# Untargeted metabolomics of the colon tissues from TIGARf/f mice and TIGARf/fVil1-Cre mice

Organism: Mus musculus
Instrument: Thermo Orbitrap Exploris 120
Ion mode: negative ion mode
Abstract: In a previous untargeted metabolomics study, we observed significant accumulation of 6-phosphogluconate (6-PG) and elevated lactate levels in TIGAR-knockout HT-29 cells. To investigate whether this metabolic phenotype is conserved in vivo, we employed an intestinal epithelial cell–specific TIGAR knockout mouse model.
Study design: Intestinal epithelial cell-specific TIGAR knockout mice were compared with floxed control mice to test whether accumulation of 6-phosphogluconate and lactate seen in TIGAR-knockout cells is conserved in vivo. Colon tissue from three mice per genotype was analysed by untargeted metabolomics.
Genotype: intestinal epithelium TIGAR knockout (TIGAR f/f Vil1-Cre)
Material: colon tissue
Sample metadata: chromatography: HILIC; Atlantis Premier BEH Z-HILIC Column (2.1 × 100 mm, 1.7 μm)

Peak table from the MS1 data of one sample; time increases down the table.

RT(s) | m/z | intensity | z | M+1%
249 | 463.0420 | 4.4e5 | - | -
249 | 307.9975 | 4.4e5 | - | -
249 | 472.0034 | 4.1e5 | - | -
250 | 895.0181 | 1.5e6 | 1 | 27
250 | 171.0275 | 1.4e6 | - | -
250 | 537.0166 | 1.3e6 | - | -
250 | 291.0075 | 1.2e6 | - | -
250 | 580.0589 | 1.2e6 | - | -
250 | 977.0210 | 1.0e6 | - | -
250 | 116.9725 | 9.8e5 | - | -
250 | 619.0194 | 9.2e5 | - | -
250 | 608.9909 | 6.3e5 | - | -
250 | 444.9843 | 6.1e5 | - | -
250 | 826.0678 | 4.7e5 | - | -
250 | 448.0366 | 4.1e5 | - | -
250 | 127.0013 | 1.4e6 | - | -
250 | 373.0101 | 1.3e6 | - | -
250 | 701.0225 | 8.6e5 | - | -
250 | 106.7838 | 5.9e5 | - | -
250 | 376.0710 | 3.6e5 | - | -
250 | 88.5607 | 1.9e6 | - | -
250 | 283.0286 | 1.6e6 | - | -
250 | 225.0242 | 1.4e6 | - | -
250 | 961.5488 | 1.2e6 | - | -
250 | 70.4491 | 9.5e5 | - | -
250 | 862.0344 | 5.0e5 | - | -
250 | 663.0463 | 4.9e5 | - | -
250 | 634.0211 | 4.6e5 | - | -
250 | 96.7571 | 4.4e5 | - | -
250 | 1002.5502 | 1.2e6 | - | -
250 | 79.5607 | 9.2e5 | - | -
250 | 97.6723 | 9.1e5 | - | -
250 | 1043.5516 | 8.9e5 | 2 | 201
250 | 417.0364 | 6.7e5 | - | -
250 | 581.0428 | 5.3e5 | - | -
250 | 388.0206 | 5.2e5 | - | -
250 | 88.6722 | 4.9e5 | - | -
250 | 76.2561 | 4.6e5 | - | -
251 | 799.0467 | 2.9e6 | 1 | 23
251 | 201.0710 | 2.3e6 | - | -
251 | 903.0055 | 2.2e6 | - | -
251 | 203.0822 | 1.1e6 | - | -
251 | 1031.0256 | 3.8e5 | - | -
251 | 137.7589 | 3.7e5 | - | -
251 | 985.0082 | 2.0e6 | - | -
251 | 920.0458 | 1.1e6 | 2 | 83
251 | 455.0133 | 9.0e5 | - | -
251 | 209.0043 | 6.6e5 | - | -
251 | 335.0339 | 5.6e5 | - | -
251 | 1002.0489 | 2.2e6 | - | -
251 | 881.0495 | 1.8e6 | 1 | 22
251 | 1014.0296 | 9.2e5 | - | -
251 | 879.5461 | 4.3e5 | - | -
251 | 978.0233 | 3.8e5 | - | -
252 | 135.0299 | 3.1e6 | - | -
252 | 973.0276 | 9.6e5 | - | -
252 | 650.0128 | 9.5e5 | 1 | 44
252 | 202.0744 | 4.7e5 | - | -
252 | 891.0246 | 6.0e5 | - | -
252 | 1003.0518 | 6.5e5 | - | -
252 | 973.5296 | 4.5e5 | - | -
252 | 388.0206 | 4.2e5 | - | -
252 | 305.0346 | 1.3e6 | - | -
252 | 986.0114 | 8.0e5 | - | -
252 | 822.0060 | 6.1e5 | - | -
252 | 740.0028 | 5.4e5 | - | -
252 | 390.0332 | 4.9e5 | - | -
253 | 203.0741 | 7.3e5 | - | -
253 | 814.0187 | 5.3e5 | - | -
253 | 1014.5305 | 5.2e5 | - | -
253 | 606.9046 | 4.6e5 | - | -
253 | 658.0000 | 3.9e5 | - | -
253 | 129.0194 | 3.7e5 | - | -
253 | 1010.0447 | 1.3e6 | 1 | 28
253 | 387.0418 | 1.1e6 | - | -
253 | 611.0407 | 5.8e5 | - | -
253 | 602.0258 | 5.1e5 | - | -
253 | 520.0331 | 4.0e5 | - | -
253 | 355.0246 | 9.4e5 | - | -
253 | 427.0182 | 6.8e5 | - | -
254 | 239.0142 | 2.3e6 | - | -
254 | 683.0370 | 2.1e6 | 1 | 18
254 | 765.0402 | 1.8e6 | - | -
254 | 492.9900 | 9.9e5 | - | -
254 | 118.0510 | 2.6e6 | - | -
254 | 145.9655 | 2.4e6 | - | -
254 | 124.0016 | 7.5e5 | - | -
254 | 99.0064 | 7.0e5 | - | -
254 | 194.9641 | 4.7e5 | - | -
254 | 567.0264 | 1.2e6 | - | -
254 | 192.0113 | 1.0e6 | - | -
254 | 191.0189 | 9.3e5 | - | -
254 | 780.0107 | 7.7e5 | - | -
254 | 192.9901 | 5.9e5 | - | -
254 | 356.0169 | 5.7e5 | - | -
254 | 787.9978 | 4.1e5 | - | -
254 | 928.0429 | 2.0e6 | 1 | 33
254 | 485.0232 | 1.7e6 | - | -
254 | 731.0326 | 1.4e6 | - | -
254 | 649.0291 | 1.3e6 | 1 | 23
